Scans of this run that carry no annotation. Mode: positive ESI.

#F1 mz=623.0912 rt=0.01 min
[269.964,5]
[287.977,5]
[289.972,7]
[290.953,4]
[291.966,4]
[331.985,12]
[349.999,4]
[351.994,9]
[353.988,5]
[394.008,24]
[396.002,5]
[414.015,16]
[416.011,15]
[456.030,17]
[458.027,5]
[476.038,21]
[478.034,36]
[479.033,4]
[540.057,88]
[541.059,12]
[558.070,32]
[623.091,100]

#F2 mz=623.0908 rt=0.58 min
[269.962,4]
[287.975,4]
[289.972,7]
[290.957,4]
[291.965,4]
[329.989,4]
[331.985,13]
[351.993,9]
[353.986,5]
[394.007,21]
[396.002,4]
[414.016,15]
[416.012,12]
[456.031,17]
[458.028,7]
[476.039,23]
[478.036,36]
[479.026,4]
[540.057,99]
[541.061,11]
[558.069,32]
[623.091,100]

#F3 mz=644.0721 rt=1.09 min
[122.937,3]
[124.934,2]
[158.977,5]
[180.916,3]
[190.932,4]
[191.102,3]
[196.884,3]
[206.032,3]
[206.902,3]
[226.975,5]
[232.927,7]
[242.951,13]
[258.927,5]
[264.884,3]
[300.928,10]
[306.896,3]
[388.924,3]
[414.020,3]
[480.771,2]
[550.791,3]
[566.927,2]
[644.075,100]

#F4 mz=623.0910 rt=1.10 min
[122.936,26]
[174.955,7]
[190.927,7]
[226.971,20]
[242.946,42]
[258.923,17]
[267.967,6]
[285.977,5]
[331.981,7]
[332.881,5]
[378.928,6]
[394.009,24]
[414.017,13]
[416.012,13]
[456.029,14]
[458.024,7]
[476.038,18]
[478.036,27]
[540.057,67]
[541.066,13]
[558.070,22]
[623.091,100]

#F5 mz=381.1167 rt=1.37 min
[111.088,6]
[122.071,7]
[129.117,20]
[130.093,13]
[134.030,8]
[169.077,9]
[183.092,7]
[195.095,8]
[198.146,8]
[203.073,100]
[205.075,10]
[209.110,6]
[217.152,7]
[221.087,9]
[229.104,7]
[261.141,6]
[262.165,6]
[263.118,7]
[264.157,9]
[286.993,6]
[320.198,6]
[337.071,7]

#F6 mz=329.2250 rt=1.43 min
[116.083,18]
[127.097,48]
[130.105,13]
[140.094,23]
[152.097,20]
[158.108,31]
[175.135,100]
[185.071,8]
[185.118,28]
[210.145,7]
[212.158,12]
[213.153,7]
[215.135,32]
[230.176,11]
[234.149,7]
[250.186,11]
[255.170,40]
[272.193,19]
[294.183,7]
[312.196,23]
[313.197,10]
[329.226,91]

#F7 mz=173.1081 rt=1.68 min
[98.070,21]
[100.045,5]
[107.063,5]
[109.085,10]
[110.084,7]
[112.087,20]
[113.042,5]
[116.080,100]
[117.086,7]
[127.097,45]
[156.089,6]
[173.108,17]

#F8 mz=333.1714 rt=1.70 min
[102.065,52]
[124.050,30]
[129.114,19]
[133.081,8]
[141.078,78]
[142.064,15]
[145.079,10]
[147.089,26]
[155.095,29]
[157.115,7]
[159.090,100]
[160.098,8]
[167.096,11]
[173.111,11]
[183.096,15]
[187.089,50]
[195.101,16]
[199.142,8]
[214.127,8]
[252.117,8]
[299.123,10]
[314.124,11]

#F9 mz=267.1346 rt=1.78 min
[95.071,8]
[110.082,100]
[111.064,10]
[120.092,8]
[137.079,8]
[148.099,13]
[156.091,45]
[165.120,15]
[165.145,8]
[166.079,10]
[175.134,13]
[176.099,60]
[177.099,12]
[183.141,10]
[190.970,8]
[192.138,7]
[197.130,8]
[204.096,20]
[210.141,12]
[211.126,28]
[221.126,37]
[249.126,11]

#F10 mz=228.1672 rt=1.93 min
[98.070,37]
[99.065,15]
[111.096,4]
[113.082,4]
[115.098,4]
[123.104,10]
[141.079,25]
[141.115,100]
[142.119,15]
[154.091,3]
[166.959,4]
[169.113,96]
[170.113,10]
[181.154,6]
[182.982,4]
[185.123,6]
[194.107,4]
[202.985,4]
[211.124,5]
[211.143,5]
[212.969,5]
[228.170,15]

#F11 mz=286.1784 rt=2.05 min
[98.068,7]
[110.083,4]
[136.085,4]
[138.102,8]
[139.063,18]
[154.098,5]
[155.098,8]
[158.114,4]
[163.105,5]
[164.089,4]
[175.134,4]
[181.113,100]
[182.117,22]
[199.123,5]
[208.128,5]
[209.111,71]
[210.111,7]
[227.123,63]
[228.127,7]
[244.152,4]
[269.148,11]
[286.178,38]

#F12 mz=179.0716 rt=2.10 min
[96.053,32]
[97.036,13]
[97.054,5]
[98.041,4]
[98.968,4]
[107.075,8]
[114.065,52]
[123.065,5]
[132.074,7]
[134.084,100]
[136.965,3]
[149.097,4]
[153.056,4]

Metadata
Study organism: Colostethus panamansis
Acquired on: maXis
Run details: setting: dorsal skin; medium: R2A broth; extract: ethyl acetate
Study: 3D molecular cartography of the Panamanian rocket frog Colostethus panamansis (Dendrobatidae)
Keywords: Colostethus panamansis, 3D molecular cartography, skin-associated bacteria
